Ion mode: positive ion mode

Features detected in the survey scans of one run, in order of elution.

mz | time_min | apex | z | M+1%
508.453 | 15.04 | 3.7e1 | - | -
568.530 | 15.04 | 3.0e1 | - | -
588.511 | 15.04 | 2.4e1 | - | -
652.625 | 15.04 | 2.1e1 | - | -
146.984 | 15.04 | 1.8e1 | - | -
680.633 | 15.04 | 1.3e1 | - | -
618.550 | 15.05 | 3.0e1 | - | -
602.514 | 15.05 | 2.7e1 | - | -
156.989 | 15.05 | 1.9e1 | - | -
506.216 | 15.05 | 1.8e1 | - | -
113.967 | 15.05 | 1.7e1 | - | -
670.579 | 15.05 | 1.7e1 | - | -
186.980 | 15.06 | 6.0e1 | - | -
534.469 | 15.06 | 3.9e1 | - | -
465.232 | 15.06 | 3.2e1 | - | -
598.401 | 15.06 | 3.2e1 | - | -
551.488 | 15.06 | 2.7e1 | - | -
494.439 | 15.07 | 3.1e1 | - | -
559.343 | 15.07 | 3.0e1 | - | -
117.967 | 15.07 | 2.8e1 | - | -
100.961 | 15.07 | 2.7e1 | - | -
672.588 | 15.07 | 1.4e1 | - | -
970.487 | 15.07 | 1.3e1 | - | -
545.190 | 15.07 | 1.1e1 | - | -
145.957 | 15.08 | 5.3e1 | - | -
518.433 | 15.08 | 2.2e1 | - | -
709.066 | 15.08 | 2.1e1 | 1 | 52
586.485 | 15.08 | 1.9e1 | - | -
291.608 | 15.08 | 1.7e1 | - | -
687.608 | 15.08 | 1.3e1 | - | -
467.249 | 15.09 | 6.2e1 | - | -
606.539 | 15.09 | 3.7e1 | - | -
608.567 | 15.09 | 3.7e1 | - | -
735.405 | 15.09 | 3.7e1 | - | -
165.991 | 15.09 | 3.6e1 | - | -
146.979 | 15.09 | 2.9e1 | - | -
580.539 | 15.09 | 4.3e1 | - | -
618.543 | 15.09 | 4.0e1 | - | -
114.019 | 15.09 | 3.3e1 | - | -
969.465 | 15.09 | 2.1e1 | - | -
494.781 | 15.09 | 2.1e1 | - | -
113.519 | 15.09 | 2.1e1 | - | -
538.167 | 15.09 | 1.8e1 | - | -
125.975 | 15.09 | 1.5e1 | - | -
632.565 | 15.10 | 3.1e1 | - | -
115.970 | 15.11 | 6.9e1 | - | -
542.169 | 15.11 | 4.4e1 | - | -
554.388 | 15.11 | 3.7e1 | - | -
498.467 | 15.11 | 3.0e1 | - | -
486.250 | 15.11 | 1.6e1 | - | -
544.168 | 15.11 | 1.5e1 | - | -
617.528 | 15.11 | 1.4e1 | - | -
515.314 | 15.12 | 4.0e1 | - | -
539.165 | 15.12 | 3.4e1 | - | -
673.591 | 15.12 | 1.8e1 | - | -
605.524 | 15.12 | 1.6e1 | - | -
100.016 | 15.13 | 7.0e1 | - | -
467.243 | 15.13 | 5.5e1 | - | -
145.955 | 15.13 | 5.2e1 | - | -
620.563 | 15.13 | 4.1e1 | - | -
580.160 | 15.13 | 3.8e1 | - | -
124.965 | 15.13 | 1.2e1 | - | -
239.229 | 15.13 | 1.2e1 | - | -
102.514 | 15.13 | 1.1e1 | - | -
101.011 | 15.14 | 4.0e1 | - | -
686.582 | 15.14 | 1.5e1 | - | -
698.610 | 15.14 | 1.4e1 | - | -
550.495 | 15.14 | 4.6e1 | - | -
505.216 | 15.14 | 4.0e1 | - | -
546.462 | 15.14 | 3.8e1 | - | -
588.504 | 15.14 | 3.2e1 | - | -
573.461 | 15.14 | 2.1e1 | - | -
304.964 | 15.14 | 1.9e1 | - | -
523.203 | 15.14 | 1.6e1 | - | -
338.325 | 15.14 | 1.5e1 | - | -
223.984 | 15.15 | 4.9e1 | - | -
529.211 | 15.15 | 4.5e1 | - | -
608.558 | 15.15 | 4.1e1 | - | -
664.604 | 15.15 | 2.4e1 | - | -
569.528 | 15.15 | 1.8e1 | - | -
522.465 | 15.16 | 4.8e1 | 1 | 41
622.581 | 15.16 | 3.7e1 | - | -
506.445 | 15.16 | 2.8e1 | - | -
541.507 | 15.16 | 1.5e1 | - | -
684.596 | 15.16 | 1.5e1 | - | -
102.136 | 15.16 | 1.4e1 | - | -
165.990 | 15.17 | 4.9e1 | - | -
638.589 | 15.17 | 3.0e1 | - | -
525.474 | 15.17 | 2.5e1 | - | -
516.326 | 15.17 | 2.4e1 | - | -
101.512 | 15.18 | 4.7e1 | - | -
634.584 | 15.18 | 4.0e1 | - | -
594.549 | 15.18 | 3.7e1 | - | -
100.958 | 15.18 | 2.6e1 | - | -
676.603 | 15.18 | 2.6e1 | - | -
484.452 | 15.18 | 2.4e1 | - | -
603.524 | 15.18 | 2.0e1 | - | -
511.455 | 15.18 | 1.9e1 | - | -
494.783 | 15.18 | 1.8e1 | - | -
527.503 | 15.18 | 1.2e1 | - | -
101.015 | 15.19 | 4.6e1 | - | -
515.330 | 15.20 | 6.0e1 | - | -
186.976 | 15.20 | 5.9e1 | - | -
524.482 | 15.20 | 4.4e1 | - | -
284.900 | 15.20 | 4.4e1 | - | -
648.587 | 15.20 | 3.1e1 | - | -
188.977 | 15.20 | 1.3e1 | - | -
515.322 | 15.20 | 5.6e1 | - | -
562.488 | 15.20 | 4.9e1 | 1 | 48
165.993 | 15.20 | 4.8e1 | - | -
506.430 | 15.20 | 3.1e1 | - | -
117.964 | 15.20 | 2.8e1 | - | -
607.552 | 15.20 | 2.6e1 | - | -
101.969 | 15.20 | 2.1e1 | - | -
629.122 | 15.20 | 1.9e1 | - | -
700.610 | 15.20 | 1.8e1 | - | -
686.603 | 15.20 | 1.7e1 | - | -
103.963 | 15.20 | 1.7e1 | - | -
687.087 | 15.20 | 1.5e1 | - | -
620.544 | 15.21 | 4.9e1 | - | -
674.592 | 15.21 | 2.7e1 | - | -
577.513 | 15.21 | 2.3e1 | - | -
575.494 | 15.21 | 2.1e1 | - | -
537.478 | 15.21 | 2.0e1 | - | -
657.555 | 15.21 | 1.7e1 | - | -
496.448 | 15.22 | 3.5e1 | - | -
579.537 | 15.22 | 2.8e1 | - | -
521.444 | 15.22 | 2.0e1 | - | -
564.507 | 15.23 | 5.1e1 | - | -
608.567 | 15.23 | 4.6e1 | - | -
610.573 | 15.23 | 3.9e1 | - | -
498.467 | 15.23 | 2.9e1 | - | -
688.614 | 15.23 | 2.3e1 | - | -
591.517 | 15.23 | 2.3e1 | - | -
672.586 | 15.23 | 2.0e1 | - | -
468.425 | 15.23 | 2.0e1 | - | -
625.606 | 15.23 | 1.8e1 | - | -
554.528 | 15.24 | 4.2e1 | - | -
636.586 | 15.24 | 4.2e1 | - | -
574.488 | 15.24 | 3.8e1 | - | -
596.566 | 15.24 | 3.6e1 | - | -
647.591 | 15.24 | 2.1e1 | - | -
518.436 | 15.24 | 2.0e1 | - | -
471.301 | 15.25 | 5.3e1 | - | -
566.523 | 15.25 | 5.1e1 | 1 | 46
138.982 | 15.25 | 3.3e1 | - | -
527.491 | 15.25 | 2.2e1 | - | -
716.126 | 15.25 | 1.3e1 | - | -
182.961 | 15.25 | 6.2e1 | - | -
544.454 | 15.25 | 2.6e1 | - | -
472.297 | 15.25 | 2.4e1 | - | -
137.969 | 15.25 | 1.5e1 | - | -
590.515 | 15.26 | 4.5e1 | - | -
662.605 | 15.26 | 3.8e1 | - | -
450.357 | 15.26 | 2.0e1 | - | -
593.543 | 15.26 | 1.9e1 | - | -
456.420 | 15.26 | 1.3e1 | - | -
664.622 | 15.27 | 3.6e1 | - | -
590.212 | 15.27 | 3.3e1 | - | -
595.557 | 15.27 | 3.3e1 | - | -
338.327 | 15.27 | 2.0e1 | - | -
698.602 | 15.27 | 2.0e1 | - | -
589.202 | 15.28 | 5.1e1 | - | -
526.492 | 15.28 | 3.8e1 | 1 | 48
546.459 | 15.29 | 3.9e1 | - | -
648.581 | 15.29 | 3.4e1 | - | -
245.869 | 15.29 | 3.3e1 | - | -
482.438 | 15.29 | 3.0e1 | - | -
583.548 | 15.29 | 1.7e1 | - | -
519.100 | 15.30 | 6.1e1 | - | -
660.589 | 15.30 | 4.2e1 | - | -
496.454 | 15.30 | 3.8e1 | - | -
156.991 | 15.30 | 2.2e1 | - | -
492.418 | 15.30 | 1.8e1 | - | -
101.512 | 15.31 | 3.9e1 | - | -
520.112 | 15.31 | 3.9e1 | - | -
565.494 | 15.31 | 2.3e1 | - | -
589.380 | 15.31 | 1.5e1 | - | -
615.208 | 15.31 | 5.2e1 | - | -
538.502 | 15.31 | 5.0e1 | - | -
569.150 | 15.31 | 4.8e1 | - | -
616.536 | 15.31 | 3.7e1 | - | -
595.541 | 15.31 | 2.8e1 | - | -
617.525 | 15.31 | 2.4e1 | - | -
603.513 | 15.31 | 2.0e1 | - | -
675.601 | 15.31 | 2.0e1 | - | -
113.973 | 15.31 | 1.9e1 | - | -
562.492 | 15.32 | 6.7e1 | - | -
601.522 | 15.32 | 2.2e1 | - | -
586.479 | 15.32 | 2.1e1 | - | -
117.966 | 15.32 | 1.9e1 | - | -
508.232 | 15.33 | 5.3e1 | - | -
596.571 | 15.33 | 4.4e1 | 1 | 48
607.538 | 15.33 | 3.1e1 | - | -
628.524 | 15.33 | 2.8e1 | - | -
549.480 | 15.33 | 2.7e1 | - | -
497.459 | 15.33 | 2.2e1 | - | -
605.537 | 15.33 | 2.2e1 | - | -
103.963 | 15.33 | 1.5e1 | - | -
685.595 | 15.33 | 1.1e1 | - | -
